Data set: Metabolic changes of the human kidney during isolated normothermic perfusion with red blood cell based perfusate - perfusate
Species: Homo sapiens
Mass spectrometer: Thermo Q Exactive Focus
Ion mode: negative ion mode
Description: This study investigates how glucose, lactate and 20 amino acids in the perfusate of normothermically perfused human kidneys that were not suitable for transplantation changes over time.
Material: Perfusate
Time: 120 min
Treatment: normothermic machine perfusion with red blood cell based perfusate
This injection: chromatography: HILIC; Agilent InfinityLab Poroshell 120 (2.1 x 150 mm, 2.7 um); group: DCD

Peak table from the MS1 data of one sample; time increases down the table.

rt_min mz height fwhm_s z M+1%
10.41 142.979 6.3e4 40 - -
10.41 201.113 4.5e4 20 - -
10.41 244.055 4.4e4 14 - -
10.42 123.027 6.3e4 84 - -
10.42 199.070 3.2e4 9 - -
10.42 186.017 3.0e4 15 - -
10.43 187.965 1.3e5 16 - -
10.43 200.054 1.2e5 15 - -
10.43 132.923 8.7e4 16 - -
10.43 116.921 4.7e4 16 - -
10.43 130.022 4.3e4 28 - -
10.43 90.044 3.8e4 13 - -
10.43 125.900 3.0e4 12 - -
10.44 151.026 2.4e5 122 - -
10.44 174.012 1.9e5 29 - -
10.44 259.091 1.4e5 11 1 10
10.44 298.114 1.1e5 16 - -
10.44 214.039 7.8e4 14 - -
10.44 304.078 7.6e4 127 - -
10.46 304.052 1.7e5 15 - -
10.46 122.033 4.9e4 3 - -
10.46 217.976 4.3e4 15 - -
10.46 175.013 3.6e4 25 - -
10.46 264.002 3.3e4 16 - -
10.50 191.056 7.8e4 36 - -
10.50 122.033 5.4e4 2 - -
10.50 119.069 4.6e4 7 - -
10.50 286.042 3.9e4 14 - -
10.50 405.136 6.6e4 15 1 18
10.50 184.994 4.4e4 89 - -
10.50 202.033 3.8e4 14 - -
10.50 181.014 3.3e4 13 - -
10.50 72.009 3.2e4 13 - -
10.51 370.060 8.2e4 58 - -
10.51 308.060 5.4e4 60 - -
10.52 248.989 3.5e4 39 - -
10.53 292.016 8.0e4 17 - -
10.53 125.900 3.0e4 5 - -
10.53 122.033 4.9e4 3 - -
10.55 132.030 4.1e4 65 - -
10.55 201.040 3.1e4 26 - -
10.56 271.102 6.5e4 8 - -
10.58 122.033 4.2e4 4 - -
10.59 135.030 2.3e5 6 - -
10.59 215.040 7.4e4 9 - -
10.59 152.044 5.5e4 11 - -
10.60 417.148 7.6e4 10 1 15
10.60 182.068 3.5e4 45 - -
10.62 212.066 5.6e4 6 - -
10.62 119.000 4.5e4 8 - -
10.65 143.035 7.7e4 25 - -
10.65 217.108 1.3e5 26 1 13
10.65 158.046 1.3e5 15 - -
10.66 125.900 3.1e4 3 - -
10.67 144.030 4.4e4 10 - -
10.68 143.915 4.5e4 47 - -
10.68 119.069 4.3e4 4 - -
10.68 96.986 3.5e4 2 - -
10.69 152.986 4.9e4 13 - -
10.70 188.101 5.4e4 12 - -
10.70 208.934 3.5e4 70 - -
10.71 135.030 1.8e5 14 - -
10.71 230.039 3.4e4 7 - -
10.71 125.900 2.9e4 8 - -
10.72 189.013 1.1e5 9 - -
10.72 555.154 8.2e4 50 - -
10.72 216.023 7.4e4 9 - -
10.72 119.000 4.4e4 5 - -
10.72 132.030 4.2e4 2 - -
10.72 272.086 3.4e4 9 - -
10.74 200.023 4.4e4 8 - -
10.75 290.037 1.2e5 8 - -
10.75 278.000 8.2e4 8 - -
10.75 173.045 7.4e4 27 - -
10.75 317.047 4.2e4 6 - -
10.75 250.104 4.0e4 10 - -
10.75 284.098 3.6e4 8 - -
10.75 272.026 3.2e4 8 - -
10.75 231.060 8.2e4 6 - -
10.75 404.104 6.1e4 14 - -
10.75 114.020 5.1e4 20 - -
10.75 258.071 4.6e4 6 - -
10.75 615.174 3.9e4 48 - -
10.75 215.092 3.6e4 30 - -
10.77 189.077 8.7e4 8 - -
10.77 173.093 4.5e4 31 - -
10.77 203.056 1.2e5 13 - -
10.77 217.071 3.4e4 17 - -
10.78 98.972 7.1e4 27 - -
10.78 144.027 4.5e4 9 - -
10.78 96.986 4.1e4 10 - -
10.78 201.077 3.6e4 22 - -
10.79 235.953 1.6e5 20 - -
10.79 159.030 6.6e4 13 - -
10.79 272.063 6.5e4 42 - -
10.79 237.949 4.9e4 15 - -
10.79 159.970 4.6e4 6 - -
10.79 249.986 3.5e4 39 - -
10.79 267.011 3.4e4 4 - -
10.79 158.993 3.0e4 24 - -
10.79 74.025 2.7e5 13 - -
10.79 232.046 1.5e5 10 - -
10.79 202.072 6.7e4 5 - -
10.79 231.087 5.2e4 14 - -
10.79 122.033 4.7e4 10 - -
10.79 187.061 4.5e4 12 - -
10.79 187.025 4.4e4 26 - -
10.79 203.092 4.0e4 16 - -
10.79 151.040 3.0e4 3 - -
10.80 218.067 9.1e4 4 - -
10.80 203.960 6.2e4 6 - -
10.80 152.033 5.1e4 6 - -
10.80 190.018 4.5e4 6 - -
10.80 219.087 4.2e4 13 - -
10.80 157.014 3.0e4 18 - -
10.80 139.016 2.5e5 13 - -
10.80 165.040 1.4e5 18 - -
10.80 175.024 1.3e5 10 - -
10.80 132.030 1.2e5 7 - -
10.80 240.000 9.0e4 4 - -
10.80 202.012 8.8e4 3 - -
10.80 186.038 7.6e4 14 - -
10.80 281.027 6.9e4 5 - -
10.80 292.115 6.5e4 4 - -
10.80 263.113 5.4e4 14 - -
10.80 418.131 4.6e4 10 - -
10.80 196.902 4.4e4 20 - -
10.80 289.104 3.4e4 5 - -
10.80 112.040 3.2e4 18 - -
10.81 205.035 1.8e5 8 - -
10.81 138.971 1.5e5 6 - -
10.81 160.025 1.3e5 5 - -
10.81 189.040 9.0e4 8 - -
10.81 161.009 6.8e4 8 - -
10.81 146.065 5.7e4 13 - -
10.81 172.967 5.7e4 6 - -
10.81 202.036 5.4e4 5 - -
10.81 157.986 4.0e4 4 - -
10.81 161.913 3.9e4 6 - -
10.81 235.896 3.7e4 3 - -
10.81 237.894 3.6e4 3 - -
10.81 272.883 3.1e4 6 - -
10.82 238.942 1.5e5 4 - -
10.82 113.036 7.0e4 19 - -
10.82 284.919 6.6e4 8 - -
10.82 192.911 6.5e4 17 - -
10.82 140.986 5.8e4 45 - -
10.82 299.024 5.3e4 5 - -
10.82 202.945 4.4e4 22 - -
10.82 190.035 4.0e4 6 - -
10.82 195.992 3.2e4 7 - -
10.82 195.906 1.9e5 21 - -
10.82 228.876 3.2e4 4 - -
10.83 186.986 4.1e4 4 - -
10.83 222.947 3.6e4 4 - -
10.83 389.038 3.1e4 4 - -
10.84 461.077 2.8e5 5 1 17
10.84 315.041 2.7e5 7 1 12
10.84 272.826 7.0e4 7 - -
10.84 460.081 6.8e4 6 - -
10.84 274.824 6.8e4 6 - -
10.84 272.893 5.9e4 6 - -
10.84 276.988 3.6e4 5 - -
10.84 195.915 3.3e4 5 - -
10.84 245.971 3.0e4 5 - -
10.84 182.997 1.3e5 16 - -
10.84 191.020 1.3e5 13 - -
10.84 551.091 1.2e5 5 1 29
10.84 207.015 4.5e4 6 - -
10.84 550.095 3.1e4 4 - -
10.84 470.132 3.0e4 5 - -
10.85 391.121 1.6e5 13 - -
10.85 168.981 7.8e4 49 - -
10.85 119.000 4.8e4 10 - -
10.85 401.129 4.8e4 15 - -
10.85 355.088 3.6e4 14 - -
10.86 453.101 9.7e4 6 1 13
10.86 497.128 4.1e4 5 - -
10.86 119.071 4.0e4 4 - -
10.87 533.009 4.8e4 17 - -
10.87 531.011 4.8e4 20 - -
10.87 481.084 3.9e4 5 - -
10.87 125.900 3.5e4 6 - -
10.87 561.148 8.0e4 9 1 27
10.87 385.095 7.9e4 14 - -
10.88 75.009 3.8e4 3 - -
10.88 220.119 8.0e4 10 - -
10.88 143.071 6.8e4 149 - -
10.88 158.009 4.8e4 11 - -
10.89 465.971 3.1e4 10 - -
10.90 130.022 1.5e5 12 1 17
10.90 455.121 3.4e4 6 - -
10.90 724.201 1.4e5 10 - -
10.90 722.202 1.2e5 10 - -
10.90 716.216 7.2e4 11 - -
10.91 96.960 6.9e4 2 - -
10.91 356.926 3.0e4 9 - -
10.91 122.033 3.8e4 7 - -
10.91 258.005 3.0e4 12 - -
10.92 369.982 2.2e5 12 - -
10.92 175.013 1.3e5 12 - -
10.92 111.000 5.6e4 222 - -
10.92 119.069 5.1e4 16 - -
10.93 715.212 2.3e5 11 - -
10.93 635.086 1.7e5 12 - -
10.93 698.006 8.5e4 9 - -
10.93 725.203 4.1e4 11 - -
10.93 125.900 3.3e4 19 - -
10.94 471.048 1.8e5 10 - -
10.94 405.102 1.2e5 11 - -
10.94 452.045 3.7e4 7 - -
10.94 96.986 3.6e4 7 - -
10.95 119.001 3.9e4 6 - -
10.96 140.986 4.6e4 6 - -
10.97 706.110 2.3e5 10 1 47
10.97 696.009 1.9e5 8 - -
10.97 705.112 1.8e5 9 - -
10.97 697.007 1.7e5 9 - -
10.97 439.107 1.4e5 19 1 19
10.97 317.039 8.2e4 11 - -
10.97 695.011 7.6e4 9 - -
10.97 360.110 6.7e4 17 - -
10.97 379.085 6.6e4 20 - -
10.97 637.085 4.6e4 5 - -
10.97 472.051 3.4e4 10 - -
10.97 644.188 1.8e5 18 - -
10.97 634.088 1.5e5 11 - -
10.97 458.031 7.3e4 13 - -
10.98 328.992 3.6e4 4 - -
10.98 75.009 3.7e4 8 - -
10.99 368.984 1.8e5 12 - -
10.99 636.085 8.9e4 12 - -
10.99 252.915 4.5e4 7 - -
10.99 317.539 4.2e4 10 - -
10.99 290.005 3.2e4 7 - -
10.99 347.826 3.0e4 5 - -
11.00 196.885 6.7e4 3 - -
11.00 288.083 4.5e4 34 - -
11.00 293.018 4.4e4 6 - -
11.00 174.937 2.4e5 10 - -
11.00 444.177 9.1e4 8 - -
11.00 344.005 9.0e4 11 - -
11.00 433.132 5.7e4 7 - -
11.00 282.962 5.3e4 8 - -
11.00 494.055 4.5e4 6 - -
11.01 174.994 1.6e5 9 2 13
11.01 194.927 1.2e5 4 - -
11.01 155.081 3.7e4 5 - -
11.01 239.094 3.7e4 5 - -
11.01 270.868 3.1e4 4 - -
11.01 155.078 1.5e5 9 - -
11.01 139.080 8.7e4 11 - -
11.01 119.069 5.1e4 6 - -
11.01 96.957 5.0e4 5 - -
11.01 138.074 4.4e4 8 - -
11.01 479.016 3.2e4 5 - -
11.02 173.499 2.3e5 10 - -
11.02 156.087 1.6e5 8 - -
11.02 112.098 7.7e4 9 - -
11.02 179.073 4.0e4 6 - -
11.02 272.866 3.2e4 5 - -
11.02 122.032 3.2e4 6 - -
11.02 133.014 2.8e5 11 - -
11.02 174.497 1.2e5 9 - -
11.02 159.095 6.6e4 8 - -
11.02 302.005 4.4e4 10 - -
11.02 190.035 4.4e4 8 - -
11.02 699.005 3.8e4 9 - -
11.02 96.986 3.1e4 3 - -
11.03 128.035 2.7e5 38 - -
11.03 353.997 1.5e5 15 - -
11.03 370.979 6.6e4 10 - -
11.03 505.101 5.4e4 6 - -
11.04 391.044 1.2e5 7 - -
11.04 445.968 7.0e4 8 - -
11.04 393.662 6.0e4 7 - -
11.04 405.027 4.7e4 5 - -
11.05 148.991 1.5e5 10 - -
11.05 188.056 1.3e5 13 - -
11.05 316.540 7.3e4 9 - -
11.05 446.965 5.2e4 7 - -
11.05 319.008 3.0e4 13 - -
11.06 444.970 1.3e5 6 - -
11.06 679.036 6.5e4 6 - -
11.06 649.192 4.0e4 13 - -
11.07 678.037 9.3e4 5 - -
11.07 671.162 6.4e4 6 1 38
11.07 291.218 4.8e4 3 - -
11.07 140.986 4.7e4 5 - -
11.07 119.070 4.7e4 6 - -
11.07 663.059 4.1e4 5 - -
11.07 662.060 3.9e4 5 - -
11.07 233.103 5.0e4 12 - -
11.07 122.033 3.6e4 5 - -
11.08 290.949 5.0e4 4 - -
11.08 75.008 4.3e4 4 - -
11.08 600.138 7.4e4 7 - -
11.08 88.012 3.7e4 31 - -
11.08 503.035 3.3e4 6 - -
11.09 677.038 1.2e5 6 - -
11.09 338.016 7.9e4 5 2 28
11.09 661.062 5.0e4 7 - -
11.09 160.935 4.0e4 14 - -
11.09 394.163 3.0e4 8 - -
11.09 299.565 5.8e4 7 - -
11.09 644.091 4.0e4 7 - -
11.09 329.190 3.9e4 5 - -
11.09 358.143 3.8e4 10 - -
11.10 384.045 2.4e5 11 1 14
11.10 98.956 1.6e5 10 - -
11.10 201.025 1.3e5 10 - -
11.10 411.020 1.0e5 7 1 32
11.10 335.034 8.9e4 6 - -
11.11 115.040 1.9e5 31 - -
11.11 174.040 1.5e5 12 - -
11.11 643.089 1.0e5 9 - -
11.11 487.128 7.3e4 8 - -
11.11 339.014 3.8e4 7 - -
11.12 321.041 1.1e5 7 - -
11.12 159.939 5.6e4 17 - -
11.12 122.025 3.5e4 47 - -
11.12 75.008 3.2e4 3 - -
11.12 645.088 3.2e4 6 - -
11.12 428.001 5.2e4 9 - -
11.12 178.963 4.1e4 8 - -
11.13 159.066 1.2e5 13 - -
11.13 118.942 3.2e4 9 - -
11.13 291.213 7.4e4 4 - -
11.13 329.185 5.6e4 8 - -
11.14 135.030 6.4e4 6 - -
11.14 476.083 4.7e4 9 - -
11.14 164.067 4.7e4 4 - -
11.14 393.013 3.8e4 6 - -
11.14 97.959 3.2e4 9 - -
11.15 147.030 1.4e5 15 - -
11.15 343.066 9.9e4 10 2 31
11.15 583.173 5.1e4 8 - -
11.15 321.542 4.8e4 7 - -
11.15 114.934 3.7e4 37 - -
11.15 646.256 6.1e4 8 1 33
11.15 245.114 5.4e4 6 - -
11.15 487.062 3.0e4 18 - -
11.16 219.087 3.2e4 13 - -
11.17 159.114 5.7e4 15 - -
11.17 140.986 4.9e4 2 - -
11.18 165.509 3.3e4 5 - -
11.19 688.143 5.7e4 11 - -
11.19 169.976 5.1e4 12 - -
11.19 486.060 3.7e4 9 - -
11.19 265.148 3.4e4 26 - -
11.19 505.039 3.1e4 5 - -
11.19 123.022 1.9e5 30 - -
11.19 92.975 4.5e4 19 - -
11.19 140.986 4.3e4 2 - -
11.20 411.033 3.5e4 5 - -
11.21 205.072 8.5e4 33 - -
11.21 308.054 8.0e4 9 - -
11.21 244.001 4.8e4 10 - -
11.21 308.552 4.0e4 4 - -
11.21 315.057 3.3e4 3 - -
11.21 348.103 1.4e5 64 - -
11.21 165.009 1.2e5 11 - -
11.21 273.073 1.1e5 14 - -
11.21 337.019 7.2e4 10 - -
11.21 332.027 6.4e4 12 - -
11.21 393.043 4.8e4 10 - -
11.21 98.967 4.7e4 38 - -
11.21 203.104 4.4e4 12 - -
11.21 156.012 4.4e4 31 - -
11.21 638.095 3.8e4 9 - -
11.22 311.019 6.6e4 6 - -
11.22 187.072 4.3e4 14 - -
11.22 212.005 4.2e4 10 - -
11.22 77.298 4.0e4 10 - -
11.22 422.045 3.5e4 16 - -
11.22 687.139 1.8e5 13 - -
11.22 131.035 1.7e5 11 - -
11.22 494.049 1.6e5 4 2 37
11.22 105.019 1.3e5 27 - -
11.22 472.573 1.1e5 5 2 35
11.22 721.066 1.1e5 8 1 29
11.22 425.017 9.4e4 9 1 16
11.22 465.995 5.8e4 13 - -
11.22 377.024 5.0e4 6 - -
11.22 168.006 4.7e4 9 - -
11.22 366.985 4.6e4 9 - -
11.22 369.060 4.2e4 12 - -
11.22 515.032 3.7e4 9 - -
11.23 247.093 1.4e5 15 - -
11.23 122.033 5.6e4 7 - -
11.23 146.054 4.2e4 10 - -
11.23 946.144 3.5e4 10 - -
11.23 637.591 3.2e4 5 - -
11.23 681.047 2.9e4 5 - -
11.23 294.091 6.3e4 16 - -
11.24 421.042 2.2e5 17 - -
11.24 217.003 1.5e5 16 - -
11.24 160.061 6.5e4 17 - -
11.24 504.994 5.9e4 11 - -
11.24 340.021 5.6e4 5 - -
